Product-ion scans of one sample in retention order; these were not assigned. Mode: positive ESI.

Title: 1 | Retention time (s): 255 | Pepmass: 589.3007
# m/z  int
187.0391  146
241.0507  158
260.1166  204
261.0442  147
273.0402  614
278.1286  191
291.0526  509
320.1371  158
359.1522  140
369.1671  408
401.1551  1000
402.1623  403
419.1666  178
529.2786  341

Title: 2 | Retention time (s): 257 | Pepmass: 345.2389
# m/z  int
221.1809  133
223.1846  150
234.9459  139
237.1662  153
248.1642  124
254.1731  187
255.0857  113
257.1663  140
258.1096  112
266.1725  1000
284.1866  538
285.1908  117
308.9391  143
311.1958  150

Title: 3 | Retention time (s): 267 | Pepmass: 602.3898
# m/z  int
213.1154  28
235.1217  100
236.1217  35
244.1186  26
485.3084  170
503.3184  236
504.3282  37
505.3289  36
532.0251  26
556.3889  32
567.9385  28
584.3859  43
585.3722  39
602.3908  1000

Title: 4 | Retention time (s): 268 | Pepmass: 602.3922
# m/z  int
201.0705  43
235.1154  71
322.2657  53
390.0844  40
394.1972  40
396.1330  40
479.7746  41
485.3154  140
486.3109  42
503.3248  83
503.4182  46
504.3182  45
509.0265  57
602.3913  1000

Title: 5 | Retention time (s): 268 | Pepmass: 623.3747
# m/z  int
174.0728  852
221.1382  861
266.9046  887
288.9197  722
301.1503  730
324.9738  730
346.9968  748
410.1633  1000
433.1598  913
483.3162  704
520.3804  948
547.0193  852
571.0383  730
602.7987  870

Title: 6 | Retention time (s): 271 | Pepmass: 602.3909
# m/z  int
198.1501  86
235.1183  123
249.0252  97
250.0624  79
266.1865  82
284.1768  108
326.2860  95
362.8513  82
464.6912  76
485.3119  81
548.2387  101
556.3843  118
600.3229  77
602.3906  1000

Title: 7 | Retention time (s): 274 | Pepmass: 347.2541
# m/z  int
182.1701  61
188.9837  47
192.1770  134
206.1597  53
207.0535  47
222.1844  289
238.1812  188
239.1815  78
256.1879  192
268.1922  1000
269.1933  186
286.2012  355
312.2074  50
347.2547  91

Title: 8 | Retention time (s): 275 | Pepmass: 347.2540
# m/z  int
174.0754  86
181.1574  88
222.1816  72
238.1774  119
256.1867  138
263.0157  50
268.1896  1000
269.1976  204
272.9548  46
286.1986  126
299.1212  52
312.2127  51
313.1507  53
329.2514  72

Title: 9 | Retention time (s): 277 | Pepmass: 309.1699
# m/z  int
170.0145  677
182.0148  368
185.0948  503
215.0986  372
218.0354  583
224.1129  362
230.1028  613
254.1734  546
274.1321  618
284.1180  415
285.1577  493
286.1303  613
298.1314  1000
302.1288  785

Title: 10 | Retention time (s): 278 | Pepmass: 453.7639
# m/z  int
184.1661  229
221.1016  185
230.1046  215
245.1051  212
279.1568  152
285.1612  256
298.1323  186
300.1650  306
304.1454  164
309.1710  1000
309.6708  188
310.1739  171
325.2064  150
383.2532  177

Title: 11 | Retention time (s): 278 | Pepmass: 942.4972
# m/z  int
228.1218  148
301.0685  974
301.1173  174
302.0726  189
312.1786  547
382.1390  142
395.4860  163
429.1918  1000
430.1933  161
441.7899  131
481.0683  138
574.2849  129
587.0134  150
588.0413  133

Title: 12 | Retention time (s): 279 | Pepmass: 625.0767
# m/z  int
303.9344  114
316.1443  167
334.1602  1000
335.1716  149
336.2321  108
337.1099  196
337.2125  722
338.2110  180
361.1541  119
519.9482  111
556.2941  124
622.0353  511
623.0293  122
623.0738  179

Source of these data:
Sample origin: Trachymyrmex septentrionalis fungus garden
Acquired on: maXis
Study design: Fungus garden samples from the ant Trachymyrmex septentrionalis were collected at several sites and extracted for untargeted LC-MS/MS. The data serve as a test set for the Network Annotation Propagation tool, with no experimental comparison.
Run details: material: fungus garden; method: C18 reversed phase, ESI, maXis Q-TOF; extract: dichloromethane/methanol
Data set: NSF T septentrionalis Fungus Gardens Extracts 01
